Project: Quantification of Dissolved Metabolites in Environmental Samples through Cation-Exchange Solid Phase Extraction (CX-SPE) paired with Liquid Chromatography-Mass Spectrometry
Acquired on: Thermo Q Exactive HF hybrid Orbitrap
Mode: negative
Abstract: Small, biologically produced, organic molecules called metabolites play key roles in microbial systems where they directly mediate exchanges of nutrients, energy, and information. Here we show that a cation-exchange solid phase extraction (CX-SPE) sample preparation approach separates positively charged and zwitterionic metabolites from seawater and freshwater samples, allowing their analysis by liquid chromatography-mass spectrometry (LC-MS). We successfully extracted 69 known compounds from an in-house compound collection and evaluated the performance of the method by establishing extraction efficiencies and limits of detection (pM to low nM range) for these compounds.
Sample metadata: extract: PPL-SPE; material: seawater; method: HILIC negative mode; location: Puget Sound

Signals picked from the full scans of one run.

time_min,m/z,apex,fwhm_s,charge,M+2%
2.82,310.839,1.0e5,9,-,-
2.82,346.872,6.6e4,11,-,-
2.82,308.841,4.7e4,8,-,-
2.82,348.870,4.4e4,13,-,-
2.82,227.515,4.2e4,17,-,-
2.82,339.146,4.1e4,11,-,-
2.82,315.110,4.0e4,8,-,-
2.82,171.029,3.9e4,21,-,-
2.84,171.831,1.4e5,10,-,-
2.84,136.862,1.2e5,10,-,-
2.84,203.869,8.1e4,6,-,-
2.84,130.930,4.6e4,7,-,-
2.84,214.833,4.5e4,5,-,-
2.84,230.105,3.9e4,19,-,-
2.85,167.836,2.0e5,12,-,-
2.85,125.899,1.5e5,10,-,-
2.85,127.896,5.2e4,9,-,-
2.85,205.867,5.2e4,5,-,-
2.85,212.835,4.9e4,6,-,-
2.87,153.030,4.7e4,43,-,-
2.88,312.837,5.8e4,11,-,-
2.88,61.036,5.7e4,34,-,-
2.88,78.973,4.3e4,43,-,-
2.88,94.040,3.8e4,11,-,-
2.90,178.917,4.1e4,8,-,-
2.91,205.050,3.7e4,32,-,-
2.95,61.009,4.0e4,11,-,-
2.96,210.059,1.9e5,27,-,-
2.96,93.020,7.4e4,3,-,-
2.96,212.019,6.2e4,31,-,-
2.96,117.045,5.2e4,48,-,-
2.96,108.995,3.8e4,42,-,-
2.98,66.009,2.4e5,8,-,-
2.98,93.045,1.3e5,48,-,-
2.98,76.987,5.2e4,28,-,-
2.98,68.024,5.2e4,13,-,-
2.98,169.052,4.5e4,19,-,-
2.98,269.067,4.4e4,5,-,-
2.98,157.011,4.3e4,56,-,-
2.98,131.043,3.8e4,7,-,-
2.98,96.044,3.6e4,26,-,-
2.99,134.059,5.4e4,24,-,-
2.99,151.062,5.4e4,15,-,-
2.99,297.135,4.2e4,18,-,-
2.99,218.105,3.9e4,13,-,-
2.99,147.031,3.9e4,12,-,-
3.01,223.061,3.9e4,8,-,-
3.01,155.071,3.8e4,49,-,-
3.01,232.084,3.7e4,8,-,-
3.01,281.115,3.7e4,8,-,-
3.02,69.008,1.2e5,9,-,-
3.02,112.985,6.6e4,137,-,-
3.02,211.280,6.1e4,59,-,-
3.02,152.035,4.0e4,45,-,-
3.02,222.970,3.9e4,14,-,-
3.04,94.040,6.7e4,7,-,-
3.04,158.046,6.1e4,25,-,-
3.04,211.073,5.5e4,10,-,-
3.04,199.073,5.4e4,22,-,-
3.04,61.010,4.8e4,12,-,-
3.04,183.030,4.6e4,31,-,-
3.04,227.510,4.2e4,26,-,-
3.04,169.086,4.1e4,8,-,-
3.04,121.059,4.0e4,6,-,-
3.04,208.043,4.0e4,19,-,-
3.04,233.103,3.8e4,12,-,-
3.06,120.019,5.1e4,34,-,-
3.06,471.944,4.4e4,26,-,-
3.07,112.998,7.7e4,46,-,-
3.07,283.638,5.8e4,414,-,-
3.07,201.040,5.5e4,19,-,-
3.07,181.086,3.8e4,5,-,-
3.07,93.020,3.7e4,15,-,-
3.07,260.130,3.7e4,19,-,-
3.09,169.053,6.2e4,11,-,-
3.09,174.954,6.1e4,24,-,-
3.09,269.067,5.1e4,11,-,-
3.09,226.010,3.7e4,33,-,-
3.09,124.039,3.7e4,17,-,-
3.10,197.045,5.2e4,16,-,-
3.10,271.119,4.1e4,42,-,-
3.12,130.057,5.4e4,16,-,-
3.12,140.046,5.3e4,5,-,-
3.12,122.024,5.2e4,32,-,-
3.12,149.060,4.9e4,8,-,-
3.12,165.055,4.5e4,8,-,-
3.12,329.125,3.6e4,8,-,-
3.13,115.075,2.4e5,17,-,-
3.13,122.035,2.3e5,6,-,-
3.13,108.019,1.4e5,5,-,-
3.13,133.991,8.2e4,13,-,-
3.13,61.027,6.7e4,40,-,-
3.13,115.003,6.2e4,123,-,-
3.13,138.030,5.1e4,19,-,-
3.13,193.073,5.1e4,24,-,-
3.13,178.062,5.1e4,19,-,-
3.13,252.101,4.3e4,13,-,-
3.13,221.082,4.0e4,39,-,-
3.13,243.051,3.7e4,11,-,-
3.13,162.030,3.6e4,14,-,-
